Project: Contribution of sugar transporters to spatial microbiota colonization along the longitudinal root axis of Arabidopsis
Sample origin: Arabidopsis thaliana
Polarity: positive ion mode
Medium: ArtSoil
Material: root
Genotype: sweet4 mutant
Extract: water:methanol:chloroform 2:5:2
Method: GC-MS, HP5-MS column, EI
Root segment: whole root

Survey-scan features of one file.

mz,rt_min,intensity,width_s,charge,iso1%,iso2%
173.0,8.73,1.4e4,2,1,15,-
181.0,8.75,1.4e4,2,1,11,-
183.0,8.78,1.6e4,1,-,-,-
180.0,8.82,1.9e4,2,1,16,6
158.1,8.86,1.2e5,1,1,14,5
218.1,8.86,2.6e4,2,-,-,-
102.1,8.89,9.1e4,2,1,13,5
115.1,8.89,2.4e4,2,-,-,-
232.1,8.89,1.7e4,2,1,19,8
142.1,8.91,9.2e4,2,1,15,5
174.1,9.01,6.5e4,1,1,17,8
248.1,9.02,1.2e4,2,1,27,17
247.1,9.03,1.8e4,2,-,-,-
341.0,9.09,2.9e4,2,1,34,24
429.1,9.09,1.5e4,2,1,44,28
227.1,9.26,1.5e4,1,1,15,5
189.1,9.28,1.2e4,1,-,-,-
215.1,9.50,3.1e4,1,1,16,-
131.1,9.51,2.6e4,2,-,-,-
115.1,9.51,3.7e5,2,1,9,7
145.1,9.51,3.7e5,1,1,10,-
97.1,9.51,3.6e5,2,1,9,3
127.1,9.51,2.1e5,2,-,-,-
129.1,9.51,1.5e5,2,-,-,-
69.1,9.51,1.2e5,2,-,-,-
111.1,9.51,8.4e4,2,1,10,28
109.1,9.51,7.4e4,2,-,-,-
128.1,9.51,7.2e4,2,-,-,-
72.1,9.51,5.3e4,2,-,-,-
71.1,9.51,4.9e4,2,-,-,-
83.1,9.51,3.4e4,2,-,-,-
87.1,9.51,3.0e4,2,1,9,22
201.2,9.51,2.6e4,1,1,14,2
85.1,9.51,2.5e4,2,-,-,-
84.1,9.51,2.3e4,2,-,-,-
114.1,9.51,2.3e4,2,-,-,-
70.1,9.51,1.6e4,2,-,-,-
96.1,9.51,1.5e4,2,-,-,-
110.1,9.51,1.5e4,2,-,-,-
95.1,9.51,1.5e4,2,-,-,-
204.1,9.60,3.4e5,2,1,20,9
218.1,9.60,2.0e5,2,1,19,9
73.1,9.60,1.5e5,2,1,10,-
100.0,9.60,4.2e4,2,-,-,-
188.1,9.60,3.3e4,2,-,-,-
278.1,9.60,2.2e4,2,1,27,15
116.0,9.60,1.4e4,2,-,-,-
189.1,9.60,1.4e4,2,-,-,-
133.0,9.60,1.3e4,2,-,-,-
306.1,9.60,1.5e4,1,1,28,14
156.1,9.64,1.5e5,2,1,14,5
141.1,9.71,1.7e4,2,1,15,-
117.0,9.82,1.2e4,2,-,-,-
201.1,9.83,2.3e4,1,1,19,8
73.1,9.90,1.6e5,2,1,9,-
218.1,9.90,1.5e5,2,-,-,-
219.1,9.90,1.5e5,2,1,25,10
117.1,9.90,8.8e4,2,1,14,6
291.1,9.90,5.8e4,2,-,-,-
101.0,9.90,3.7e4,2,-,-,-
292.1,9.90,3.6e4,2,-,-,-
128.1,9.90,2.3e4,2,-,-,-
100.0,9.90,1.9e4,2,-,-,-
129.0,9.90,1.9e4,2,-,-,-
202.1,9.90,1.4e4,1,-,-,-
203.1,9.90,1.4e4,2,-,-,-
293.1,9.90,1.3e4,2,-,-,-
71.1,9.90,1.3e4,1,-,-,-
221.1,9.99,4.7e4,2,1,22,13
281.0,9.99,1.6e4,2,1,29,-
201.1,10.03,2.8e4,2,1,18,7
145.1,10.03,1.3e4,2,-,-,-
160.1,10.22,1.6e4,2,1,16,-
218.1,10.39,2.0e4,2,1,24,11
243.1,10.46,2.1e4,2,1,23,9
71.1,10.72,1.5e4,1,-,-,-
72.1,10.72,1.5e4,2,-,-,-
155.1,10.77,3.0e4,2,1,14,4
281.0,10.89,1.3e4,2,1,29,18
73.1,10.92,1.8e5,2,1,9,-
233.1,10.92,7.3e4,2,1,20,9
245.1,10.92,3.9e4,2,1,20,11
189.1,10.92,3.1e4,2,-,-,-
190.1,10.92,2.7e4,2,-,-,-
133.0,10.92,2.4e4,2,-,-,-
191.1,10.92,2.1e4,2,-,-,-
175.0,10.92,1.7e4,2,1,19,22
335.1,10.92,1.5e4,2,1,32,15
101.0,10.92,1.4e4,2,1,15,-
307.1,10.92,1.2e4,2,1,32,15
174.1,11.02,1.3e4,4,-,-,-
117.1,11.03,2.7e4,2,1,15,9
116.1,11.03,1.8e4,2,-,-,-
155.1,11.11,6.8e4,2,1,12,5
97.1,11.11,6.8e4,2,1,9,6
216.1,11.11,4.6e4,2,1,25,6
143.0,11.11,4.0e4,2,1,17,26
69.1,11.11,3.8e4,2,-,-,-
117.0,11.11,3.0e4,2,1,14,9
125.1,11.11,1.8e4,2,-,-,-
111.1,11.11,1.7e4,2,1,14,-
129.0,11.11,1.3e4,2,-,-,-
159.1,11.11,1.3e5,2,1,16,5
73.1,11.11,9.9e4,2,1,11,-
83.1,11.11,8.0e4,2,1,7,3
215.1,11.11,3.8e4,2,-,-,-
245.1,11.11,3.7e4,2,1,24,8
139.1,11.11,2.7e4,2,1,11,25
231.1,11.11,1.7e4,2,1,18,8
213.1,11.11,1.7e4,2,-,-,-
174.1,11.15,2.1e4,2,1,19,9
176.1,11.22,2.4e4,2,1,19,11
217.1,11.23,3.1e4,2,-,-,-
218.1,11.24,7.9e4,2,1,21,9
232.1,11.24,4.3e5,2,1,21,9
73.1,11.24,2.3e5,3,1,11,-
100.1,11.24,6.7e4,2,1,14,6
202.1,11.24,3.5e4,2,1,19,25
188.1,11.24,3.4e4,2,-,-,-
117.0,11.24,2.0e4,2,-,-,-
133.0,11.24,1.6e4,3,-,-,-
306.1,11.24,1.3e4,2,1,29,14
156.1,11.27,4.4e5,2,1,14,4
258.1,11.27,4.7e4,2,1,21,10
230.1,11.27,3.6e4,2,1,23,-
73.1,11.32,9.4e4,2,-,-,-
143.0,11.32,1.4e4,2,-,-,-
174.1,11.33,3.1e5,2,1,19,8
304.2,11.33,9.3e4,2,1,32,16
86.0,11.33,2.3e4,2,-,-,-
216.1,11.33,1.6e4,2,1,25,16
246.1,11.33,1.4e4,2,-,-,-
100.0,11.33,1.4e4,2,-,-,-
83.1,11.38,1.6e4,2,-,-,-
231.1,11.38,1.5e4,2,1,21,7
213.1,11.38,1.3e4,2,1,22,-
173.1,11.39,5.0e4,2,1,20,7
155.1,11.39,3.8e4,2,-,-,-
97.1,11.39,3.8e4,2,1,10,22
117.0,11.39,2.7e4,2,1,13,11
229.1,11.39,1.7e4,2,1,23,-
159.1,11.39,1.6e4,2,1,16,7
245.1,11.39,1.6e4,2,1,24,8
157.1,11.39,1.5e4,2,1,18,-
314.1,11.40,2.1e4,2,1,31,16
66.0,11.42,1.6e4,193,-,-,-
263.2,11.46,4.0e4,2,1,23,6
239.1,11.51,1.9e4,2,1,23,12
221.1,11.62,2.6e4,2,1,23,14
217.1,11.69,1.9e4,2,1,23,13
383.2,11.78,2.3e4,2,1,31,13
363.1,11.79,2.0e4,2,1,25,6
148.1,11.80,2.1e5,2,-,-,-
174.1,11.80,8.4e4,2,1,14,5
133.1,11.80,1.9e4,2,-,-,-
117.0,11.93,1.5e4,2,-,-,-
306.1,11.93,1.4e4,2,1,33,17
205.1,11.93,1.3e4,2,1,21,-
342.2,12.04,4.0e4,2,1,31,16
239.0,12.04,2.9e4,1,1,21,10
84.0,12.17,1.6e4,2,-,-,-
129.1,12.17,1.5e4,2,-,-,-
246.1,12.18,2.5e5,2,1,22,10
73.1,12.18,1.0e5,3,1,11,-
128.1,12.18,5.3e4,2,-,-,-
156.1,12.18,4.1e4,2,1,17,15
230.1,12.18,2.6e4,2,1,23,13
348.2,12.18,1.9e4,2,1,29,15
218.1,12.18,1.2e4,2,-,-,-
96.1,12.27,2.8e4,2,-,-,-
218.1,12.27,1.9e4,2,1,21,10
61.0,12.28,2.0e4,2,-,-,-
174.1,12.35,1.3e4,2,1,20,9
117.0,12.38,1.2e4,2,-,-,-
132.1,12.66,3.2e4,2,-,-,-
73.1,12.67,1.0e5,3,-,-,-
116.1,12.67,5.6e4,2,-,-,-
231.1,12.67,5.2e4,2,1,24,12
141.1,12.67,3.2e4,2,1,17,11
188.1,12.67,2.6e4,2,-,-,-
74.1,12.67,1.4e4,3,-,-,-
218.1,12.67,1.3e4,2,1,25,11
100.0,12.67,1.2e4,2,-,-,-
133.0,12.67,1.2e4,3,-,-,-
117.1,12.67,1.9e4,2,-,-,-
103.0,12.82,2.1e4,2,1,12,-
217.1,12.82,1.9e4,2,1,23,10
307.1,12.82,1.2e4,2,1,33,16
173.1,12.86,1.2e4,2,1,16,10
268.1,12.90,2.1e4,2,1,21,13
199.1,12.90,1.6e4,2,1,17,8
277.2,12.91,2.4e4,2,1,28,-
97.1,12.96,1.8e4,2,-,-,-
160.1,12.96,1.5e4,2,-,-,-
100.1,13.02,7.2e4,2,1,9,-
113.1,13.02,2.1e4,2,-,-,-
114.1,13.02,1.6e4,2,-,-,-
204.1,13.03,7.4e4,1,1,21,9
191.1,13.03,1.5e4,2,1,23,13
129.0,13.03,1.3e4,2,-,-,-
